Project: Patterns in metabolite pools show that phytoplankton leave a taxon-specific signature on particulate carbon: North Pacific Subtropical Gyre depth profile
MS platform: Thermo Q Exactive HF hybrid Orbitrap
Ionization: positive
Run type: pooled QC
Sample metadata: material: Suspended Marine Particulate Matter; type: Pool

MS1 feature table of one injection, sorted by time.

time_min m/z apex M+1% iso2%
0.04 112.051 2.1e5 - -
0.04 213.077 1.8e5 - -
0.04 123.044 1.2e5 - -
0.04 120.056 1.0e5 - -
0.04 148.039 6.9e4 - -
0.05 149.045 3.7e5 - -
0.05 159.138 2.2e5 - -
0.05 159.024 7.5e4 - -
0.05 218.092 5.9e4 - -
0.05 173.154 4.5e4 - -
0.05 163.097 3.5e5 - -
0.05 299.079 1.8e5 - -
0.05 117.091 1.8e5 - -
0.05 186.022 1.2e5 - -
0.05 121.029 9.2e4 - -
0.05 121.032 7.5e4 - -
0.05 214.147 6.7e4 - -
0.05 183.174 4.8e4 - -
0.06 214.152 2.0e5 - -
0.06 214.142 6.8e4 - -
0.06 198.185 1.5e5 - -
0.06 267.268 1.3e5 - -
0.07 120.056 4.8e5 - -
0.07 164.118 4.3e5 - -
0.07 139.074 1.8e5 - -
0.07 137.095 8.2e4 - -
0.07 160.031 7.6e4 - -
0.09 141.983 7.0e5 - -
0.09 158.986 5.6e5 - -
0.09 153.993 3.7e5 - -
0.09 170.027 3.7e5 - -
0.09 131.534 2.7e5 - -
0.09 184.043 1.5e5 - -
0.09 294.000 1.2e5 - -
0.09 175.535 8.8e4 - -
0.09 180.113 7.2e4 - -
0.09 97.077 7.5e5 - -
0.09 197.103 7.5e5 - -
0.09 169.977 6.7e5 - -
0.09 171.993 5.7e5 - -
0.09 230.085 5.6e5 - -
0.09 111.056 4.7e5 - -
0.09 125.071 4.5e5 - -
0.09 150.103 4.5e5 - -
0.09 110.072 4.5e5 - -
0.09 137.082 4.2e5 - -
0.09 226.053 3.8e5 - -
0.09 138.103 3.7e5 - -
0.09 231.116 3.5e5 17 -
0.09 167.093 2.9e5 - -
0.09 136.087 2.8e5 - -
0.09 151.098 2.7e5 - -
0.09 154.098 2.5e5 - -
0.09 152.082 2.4e5 - -
0.09 165.114 2.4e5 - -
0.09 182.136 2.4e5 - -
0.09 130.098 2.2e5 - -
0.09 127.050 2.1e5 - -
0.09 163.098 2.0e5 - -
0.09 148.087 2.0e5 - -
0.09 169.108 1.7e5 - -
0.09 176.554 1.5e5 - -
0.09 141.066 1.5e5 - -
0.09 141.102 1.5e5 - -
0.09 135.067 1.3e5 - -
0.09 156.113 1.3e5 - -
0.09 153.114 1.2e5 - -
0.09 236.072 1.2e5 - -
0.09 273.127 1.2e5 - -
0.09 150.066 1.0e5 - -
0.09 134.071 9.5e4 - -
0.09 182.093 9.1e4 - -
0.09 184.540 8.9e4 - -
0.09 177.114 8.9e4 - -
0.09 164.082 8.8e4 - -
0.09 115.123 7.6e4 - -
0.09 169.097 7.1e4 - -
0.09 178.109 6.8e4 - -
0.09 217.120 6.1e4 - -
0.09 206.140 6.1e4 - -
0.09 192.124 5.9e4 - -
0.09 193.109 5.8e4 - -
0.09 207.124 5.7e4 - -
0.09 121.076 5.6e4 - -
0.09 225.098 5.6e4 - -
0.09 177.077 5.6e4 - -
0.09 194.104 5.1e4 - -
0.09 180.124 4.9e4 - -
0.10 127.087 6.8e5 - -
0.10 138.066 5.8e5 - -
0.10 149.082 4.5e5 - -
0.10 128.107 4.2e5 - -
0.10 101.035 2.5e5 - -
0.10 166.098 2.1e5 - -
0.10 153.077 2.0e5 - -
0.10 168.077 1.4e5 - -
0.10 97.040 1.0e5 - -
0.10 165.077 8.6e4 - -
0.10 199.119 7.9e4 - -
0.10 153.066 6.3e4 - -
0.10 135.092 5.7e4 - -
0.10 224.037 5.5e4 - -
0.10 144.077 3.0e5 - -
0.10 96.056 1.3e5 - -
0.10 184.108 9.7e4 - -
0.11 136.051 5.2e4 - -
0.12 152.017 6.1e4 - -
0.13 100.040 6.2e5 - -
0.13 97.065 3.9e5 - -
0.13 118.050 2.7e5 - -
0.13 172.072 9.5e4 - -
0.13 118.098 7.8e4 - -
0.13 132.113 7.6e4 - -
0.13 238.130 6.3e4 - -
0.13 134.045 2.5e5 - -
0.13 131.045 1.5e5 - -
0.13 146.093 1.1e5 - -
0.13 171.102 7.4e4 - -
0.13 157.109 6.7e4 - -
0.14 110.522 2.4e5 - -
0.14 163.112 7.4e4 - -
0.14 94.006 6.7e4 - -
0.14 219.174 5.7e4 - -
0.14 202.082 5.1e4 - -
0.14 113.060 3.5e5 - -
0.14 183.988 7.9e4 - -
0.14 117.022 5.5e4 - -
0.15 99.081 7.2e5 - -
0.15 115.076 6.9e5 6 -
0.15 129.091 5.1e5 - -
0.15 111.081 3.9e5 - -
0.15 143.107 4.8e5 9 -
0.15 113.096 4.5e5 - -
0.15 91.055 3.8e5 - -
0.15 123.117 1.5e5 - -
0.15 141.127 1.1e5 - -
0.15 221.154 7.8e4 - -
0.15 160.971 6.8e4 - -
0.16 133.065 8.0e4 - -
0.16 142.159 5.8e4 - -
0.16 137.060 1.2e5 - -
0.16 109.065 1.0e5 - -
0.16 135.044 5.8e4 - -
0.17 125.096 4.1e5 - -
0.17 100.051 3.6e5 - -
0.17 100.113 3.6e5 - -
0.17 139.112 3.2e5 - -
0.17 170.093 3.1e5 - -
0.17 116.107 2.8e5 - -
0.17 117.103 1.5e5 - -
0.17 163.075 9.3e4 - -
0.17 108.045 8.2e4 - -
0.17 108.056 8.1e4 - -
0.17 231.088 6.1e4 - -
0.17 100.084 5.2e4 - -
0.17 141.091 2.7e5 - -
0.17 93.022 2.5e5 - -
0.17 151.112 1.7e5 - -
0.17 131.107 5.0e4 - -
0.18 96.045 1.4e5 - -
0.18 215.164 1.3e5 - -
0.18 145.122 1.0e5 - -
0.18 101.080 8.7e4 - -
0.18 159.102 5.0e4 - -
0.19 127.076 2.7e5 - -
0.19 98.061 2.5e5 - -
0.19 112.040 7.9e4 - -
0.19 122.060 7.7e4 - -
0.19 177.087 7.6e4 - -
0.19 143.045 7.6e4 - -
0.19 162.969 7.4e4 - -
0.19 132.048 5.1e4 - -
0.19 150.040 4.8e4 - -
0.19 127.112 4.1e5 - -
0.19 143.070 1.0e5 - -
0.19 144.138 8.2e4 - -
0.19 131.071 8.1e4 - -
0.19 153.055 6.3e4 - -
0.19 187.119 5.1e4 - -
0.19 116.053 4.8e4 - -
0.20 125.060 1.2e5 - -
0.20 134.064 1.0e5 - -
0.20 95.019 9.2e4 - -
0.20 177.055 8.0e4 - -
0.20 135.102 7.4e4 - -
0.20 179.107 5.1e4 - -
0.20 157.122 2.9e5 - -
0.20 183.081 6.3e4 - -
0.20 137.025 6.0e4 - -
0.20 151.075 5.9e4 - -
0.21 95.086 3.5e5 - -
0.21 107.086 2.6e5 - -
0.21 129.128 2.0e5 - -
0.21 123.092 8.1e4 - -
0.21 135.117 7.7e4 - -
0.21 97.102 6.0e4 - -
0.21 105.034 4.9e4 - -
0.21 94.066 6.1e5 7 -
0.21 113.108 5.6e5 - -
0.21 133.097 4.3e5 - -
